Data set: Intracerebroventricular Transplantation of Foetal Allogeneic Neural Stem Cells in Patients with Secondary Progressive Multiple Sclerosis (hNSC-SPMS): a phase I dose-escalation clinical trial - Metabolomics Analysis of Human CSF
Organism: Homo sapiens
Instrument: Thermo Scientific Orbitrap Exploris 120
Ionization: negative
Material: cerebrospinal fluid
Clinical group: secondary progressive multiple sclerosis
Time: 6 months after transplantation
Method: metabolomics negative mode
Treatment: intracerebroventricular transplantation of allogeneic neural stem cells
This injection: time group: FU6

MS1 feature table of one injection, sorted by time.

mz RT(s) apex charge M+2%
581.1409 123 6.3e4 - -
134.8947 123 7.8e5 - -
869.6107 123 5.6e5 - -
357.0137 123 4.7e5 1 -
469.2828 123 2.7e5 - -
256.0541 123 2.3e5 - -
871.6906 123 1.7e5 - -
156.9123 123 1.3e5 - -
227.0220 123 1.2e5 - -
149.9447 123 1.1e5 - -
241.0025 123 9.9e4 - -
844.5640 123 9.8e4 1 -
768.5312 123 9.5e4 - -
138.8602 123 6.6e4 - -
305.0314 124 5.7e5 - -
291.0159 124 5.3e5 - -
793.5795 124 3.0e5 - -
177.0557 124 2.5e5 - -
826.5969 124 1.4e5 - -
816.5761 124 1.2e5 - -
467.2322 124 1.2e5 - -
833.6097 124 9.2e4 - -
167.1078 124 7.8e4 - -
353.0314 124 1.2e6 - -
401.3021 124 1.0e6 1 -
489.2776 124 5.0e5 1 -
352.0332 124 4.8e5 - -
387.2865 124 2.7e5 - -
354.0305 124 2.1e5 - -
245.8449 124 1.7e5 - -
355.0284 124 1.2e5 - -
136.9669 124 1.2e5 - -
429.0506 124 1.1e5 - -
285.2072 124 1.1e5 - -
408.2682 124 1.1e5 - -
669.1748 124 9.7e4 - -
371.0660 124 9.5e4 - -
191.1077 124 8.6e4 - -
271.8877 124 6.5e4 - -
229.1809 124 6.4e5 1 -
417.3221 124 2.6e5 1 -
147.9465 124 2.5e5 - -
241.1810 124 1.4e5 - -
474.4064 124 1.2e5 - -
158.9104 124 9.7e4 - -
155.8742 124 9.6e4 - -
305.0671 124 8.6e5 - -
237.0440 124 7.1e5 - -
378.0531 124 2.8e5 - -
421.1482 124 2.8e5 - -
379.0504 124 2.2e5 - -
381.1956 124 1.7e5 - -
852.6123 124 1.7e5 - -
305.1759 124 1.2e5 - -
359.0109 124 1.0e5 - -
817.5797 124 9.5e4 - -
103.0037 124 9.4e4 - -
339.1813 124 9.3e4 - -
393.1046 124 8.5e4 - -
183.1027 124 7.7e4 - -
325.1657 124 7.1e4 - -
367.1675 124 6.3e4 - -
74.9902 124 5.8e4 - -
255.0546 125 1.1e6 - -
271.1915 125 5.4e5 - -
293.1758 125 2.8e5 - -
343.0525 125 2.7e5 - -
120.0316 125 2.7e5 - -
219.1027 125 1.8e5 - -
420.1532 125 1.5e5 - -
283.1915 125 1.5e5 - -
593.1223 125 1.4e5 1 -
247.8429 125 1.1e5 - -
363.1850 125 1.1e5 - -
794.5822 125 8.9e4 - -
282.9951 125 8.0e4 - -
489.1470 125 7.5e4 - -
804.5761 125 1.1e6 1 13
213.1496 125 8.9e5 1 -
301.0057 125 8.5e5 - -
854.5918 125 3.5e5 - -
489.2777 125 3.5e5 - -
367.1609 125 3.1e5 - -
804.1976 125 2.2e5 1 23
847.6258 125 1.8e5 - -
281.2486 125 1.7e5 - -
211.1272 125 1.4e5 - -
902.5216 125 1.3e5 - -
795.5508 125 1.2e5 1 41
533.3522 125 1.2e5 - -
821.6083 125 1.2e5 - -
160.0377 125 1.1e5 - -
810.5291 125 1.1e5 - -
421.2626 125 1.0e5 - -
302.0052 125 1.0e5 - -
224.8035 125 8.6e4 - -
895.1548 125 8.6e4 - -
269.8894 125 7.7e4 - -
87.0452 125 7.3e4 - -
236.0964 125 6.4e4 - -
306.1967 125 3.7e5 1 -
375.0787 125 3.5e5 - -
357.2283 125 2.6e5 - -
870.6190 125 2.6e5 1 -
743.1394 125 2.5e5 1 37
352.2017 125 2.4e5 - -
803.1969 125 2.4e5 - -
313.0422 125 1.8e5 - -
135.8948 125 1.6e5 - -
419.2834 125 1.3e5 - -
585.3286 125 1.1e5 - -
843.6595 125 1.1e5 - -
870.6783 125 1.0e5 - -
853.6156 125 8.3e4 - -
827.5995 125 8.3e4 - -
357.1227 125 4.6e5 - -
534.4094 125 4.1e5 - -
403.2886 125 3.6e5 1 -
443.1958 125 3.4e5 - -
473.4030 125 2.8e5 - -
253.2172 125 2.3e5 - -
205.0870 125 2.2e5 - -
155.1078 125 1.7e5 - -
405.2678 125 1.1e5 - -
359.2624 125 1.1e5 - -
670.1208 125 1.0e5 - -
449.3123 125 9.5e4 - -
413.1662 125 8.5e4 - -
255.2330 126 1.2e6 - -
519.3907 126 1.1e6 1 -
377.0581 126 8.6e5 - -
306.2012 126 8.4e5 - -
461.1161 126 6.1e5 1 -
335.1173 126 5.4e5 - -
189.0921 126 5.1e5 - -
417.3405 126 4.6e5 1 -
391.0738 126 3.5e5 - -
449.2946 126 3.4e5 - -
446.1705 126 3.1e5 - -
166.0509 126 2.9e5 - -
311.1173 126 2.7e5 - -
403.3248 126 2.5e5 - -
177.0921 126 2.4e5 - -
820.5634 126 1.9e5 1 -
158.9391 126 1.7e5 - -
917.4792 126 1.6e5 - -
729.1415 126 1.5e5 1 -
893.1554 126 1.5e5 1 -
715.1260 126 1.4e5 - -
655.1591 126 1.3e5 - -
378.2938 126 1.3e5 - -
361.2780 126 1.3e5 - -
427.1820 126 1.0e5 - -
444.2449 126 9.9e4 - -
509.2615 126 9.8e4 - -
403.2521 126 9.6e4 - -
153.8686 126 9.4e4 - -
717.1246 126 8.0e4 - -
98.0248 126 7.5e4 - -
157.1234 126 7.0e5 - -
371.1382 126 5.0e5 - -
149.0095 126 4.2e5 - -
673.0975 126 2.2e5 - -
470.2610 126 1.9e5 - -
379.2162 126 1.3e6 - -
321.2070 126 7.4e5 - -
321.0627 127 1.2e6 - -
277.0332 127 9.9e5 - -
242.0383 127 8.4e5 - -
387.0972 127 7.8e5 - -
286.0689 127 7.2e5 - -
80.9169 127 7.1e5 - -
78.9189 127 6.2e5 - -
74.9909 127 1.3e6 - -
301.0057 127 7.9e5 - -
126.9646 127 7.1e5 - -
855.5945 127 6.7e5 - -
876.5072 127 4.5e5 - -
545.2642 127 1.0e6 - -
276.0355 127 4.6e5 - -
868.6071 127 1.3e6 - -
819.5950 127 1.2e6 1 -
287.0620 127 1.1e6 - -
830.5918 127 9.8e5 1 -
383.1747 127 7.3e5 - -
366.1639 127 4.5e5 - -
361.0632 128 1.3e6 - -
359.0475 128 1.3e6 - -
150.0091 128 5.5e5 - -
357.1227 128 4.5e5 - -
335.1173 128 2.9e5 - -
195.1390 128 2.8e5 - -
223.7983 128 2.0e5 - -
157.0870 128 1.5e5 - -
377.0037 128 1.3e6 - -
503.0306 128 1.2e6 1 82
203.1077 128 3.3e5 - -
229.1808 128 2.3e5 - -
465.0746 128 2.2e5 - -
806.5857 128 1.7e5 - -
359.2624 128 1.6e5 - -
121.0295 128 1.5e5 - -
156.9123 128 1.2e5 - -
357.0138 129 1.3e6 1 22
449.0604 129 3.3e5 - -
313.2021 129 2.7e5 - -
426.3588 129 1.8e5 - -
136.8628 129 1.6e5 - -
282.9951 129 1.6e5 - -
611.4020 129 1.2e5 - -
255.1966 129 1.2e5 - -
669.1202 129 1.2e5 - -
371.2439 129 1.3e6 - -
417.3221 129 2.5e5 - -
519.1582 129 1.3e5 - -
430.1816 129 8.7e4 - -
169.1234 129 1.3e6 - -
672.1000 129 9.8e5 - -
467.2323 129 4.0e5 - -
411.0011 129 2.5e5 - -
357.0503 129 2.1e5 - -
275.0363 129 1.2e6 - -
449.0977 129 9.6e5 - -
409.1904 129 8.2e5 - -
207.1391 129 5.8e5 - -
277.0333 129 5.8e5 - -
448.0637 129 5.8e5 - -
301.0056 129 4.6e5 - -
805.5795 129 4.0e5 - -
495.2997 129 3.8e5 - -
168.0197 129 3.7e5 - -
216.8538 129 3.6e5 - -
854.5914 129 3.5e5 - -
593.1222 129 2.7e5 - -
462.1160 129 2.3e5 - -
832.6042 129 2.2e5 - -
501.0514 129 2.2e5 - -
307.2003 129 2.1e5 - -
507.1215 129 1.9e5 - -
125.8998 129 1.7e5 - -
125.8995 129 1.3e5 - -
778.5602 130 2.2e5 1 -
797.1255 130 2.2e5 - -
221.8005 130 1.6e5 - -
167.8367 130 1.2e5 - -
685.1516 130 4.9e5 1 44
674.0972 130 4.1e5 1 -
745.1180 130 3.8e5 - -
367.1609 130 3.7e5 - -
426.1874 130 3.3e5 - -
417.2679 130 3.3e5 - -
870.6188 130 2.7e5 - -
281.2486 130 2.4e5 - -
869.6740 130 1.4e5 - -
115.0765 130 1.2e5 - -
367.1676 130 1.2e5 - -
746.1374 130 1.0e5 - -
411.1696 130 1.1e6 1 -
253.0754 130 7.6e5 - -
463.3282 130 6.7e5 - -
446.1703 130 6.6e5 1 -
443.1413 130 4.5e5 - -
352.2017 130 3.1e5 - -
469.2926 130 2.4e5 - -
427.1820 130 2.4e5 - -
241.2173 130 1.8e5 - -
587.3389 130 1.7e5 - -
225.1108 130 1.7e5 - -
489.1467 130 8.7e4 - -
443.2422 131 1.3e6 1 48
470.2610 131 8.9e5 - -
429.1802 131 7.0e5 - -
443.1958 131 5.8e5 - -
456.2030 131 5.5e5 - -
465.3074 131 3.8e5 - -
381.1953 131 2.0e5 - -
795.5507 131 1.4e5 - -
403.2519 131 1.3e5 - -
503.1625 131 1.2e5 - -
419.1514 131 1.1e6 1 41
136.8917 131 1.0e6 - -
673.0971 131 8.8e5 - -
375.0597 131 6.8e5 - -
452.0725 131 5.3e5 - -
316.0570 131 4.7e5 - -
135.8948 131 3.4e5 - -
169.0170 131 2.5e5 - -
317.0547 131 2.3e5 - -
746.1185 131 2.2e5 - -
405.2677 131 2.1e5 - -
747.1165 131 2.0e5 - -
393.1045 131 1.6e5 - -
150.9889 131 1.6e5 - -
301.0410 131 1.2e5 - -
335.0033 131 7.8e5 - -
283.2643 131 7.1e5 - -
282.9949 131 6.2e5 - -
357.0682 131 6.2e5 - -
377.2992 131 4.8e5 - -
598.0986 131 4.0e5 - -
303.0201 131 3.9e5 - -
390.0943 131 3.7e5 - -
377.0758 131 3.2e5 - -
391.0909 131 3.0e5 - -
343.0525 131 2.6e5 - -
391.2889 131 2.5e5 - -
507.0308 131 2.4e5 - -
369.3010 131 1.9e5 - -
353.2063 131 1.7e5 - -
147.9465 131 1.5e5 - -
348.2032 131 1.3e5 - -
65.0145 131 4.5e5 - -
255.1966 131 3.4e5 - -
745.1373 131 2.4e5 - -
445.2806 131 2.0e5 - -
68.9958 131 1.8e5 - -
136.8630 131 1.7e5 - -
343.2673 131 1.7e5 - -
341.1971 131 1.2e5 - -
163.0764 131 8.9e4 - -
509.0645 132 9.2e5 1 -
117.9287 132 8.2e5 - -
495.0490 132 5.4e5 - -
409.1360 132 4.8e5 - -
277.1808 132 4.3e5 - -
391.1253 132 1.9e5 - -
171.1027 132 1.7e5 - -
404.2919 132 1.7e5 - -
804.1973 132 1.7e5 - -
445.3534 132 1.6e5 - -
156.9123 132 1.1e5 - -
798.1270 132 8.6e4 - -
227.1653 132 2.8e5 - -
251.0961 132 2.2e5 - -
361.2781 132 1.9e5 - -
149.0608 132 1.8e5 - -
372.2941 132 1.2e5 - -
222.1248 132 1.1e5 - -
275.0364 132 1.1e5 - -
179.0564 132 1.1e5 - -
561.4380 132 9.5e4 - -
161.0458 132 9.3e5 - -
669.1749 132 6.1e5 1 -
366.1678 132 3.9e5 - -
315.0213 132 3.8e5 - -
376.0780 132 3.7e5 - -
253.1809 132 3.6e5 - -
445.0846 132 2.4e5 - -
408.2689 132 1.9e5 - -
463.1129 132 1.5e5 - -
519.1037 132 1.4e5 - -
832.6027 132 1.3e5 - -
73.0295 132 7.0e4 - -
871.6903 132 6.6e4 - -
327.2178 132 1.3e6 1 -
417.3406 132 1.0e6 - -
306.1967 132 8.9e5 - -
313.2384 132 7.8e5 - -
655.1592 132 4.6e5 - -
803.1965 132 3.3e5 - -
253.2172 132 3.0e5 - -
329.2883 132 3.0e5 - -
611.4018 132 2.9e5 - -
269.2122 132 2.6e5 - -
744.1398 132 2.5e5 - -
451.2914 132 2.4e5 - -
450.2970 132 2.3e5 - -
617.4823 132 2.2e5 - -
474.3881 132 2.2e5 - -
822.1168 132 2.1e5 - -
657.1570 132 2.1e5 - -
509.2613 132 2.1e5 - -
434.9912 132 1.8e5 - -
435.2784 132 1.6e5 - -
806.1042 132 1.5e5 - -
941.1601 132 1.5e5 - -
525.2014 132 1.4e5 - -
407.2832 132 1.4e5 - -
545.2641 132 1.3e5 - -
269.2487 132 1.3e5 - -
585.5284 132 1.2e5 - -
594.3759 132 1.2e5 - -
387.2936 132 1.2e5 - -
339.2360 132 1.1e5 - -
653.3581 132 1.1e5 - -
821.6063 132 1.1e5 - -
746.1380 132 1.0e5 - -
611.3295 132 8.8e4 - -
226.0284 132 8.5e4 - -
869.6753 132 8.4e4 - -
802.5972 132 7.0e4 - -
313.0965 133 1.1e6 - -
311.0629 133 5.9e5 - -
671.1728 133 2.7e5 1 -
279.1966 133 2.3e5 - -
155.8742 133 1.0e5 - -
421.2626 133 1.0e5 - -
201.9575 133 7.3e4 - -
449.0433 133 1.3e6 1 24
391.0194 133 1.0e6 - -
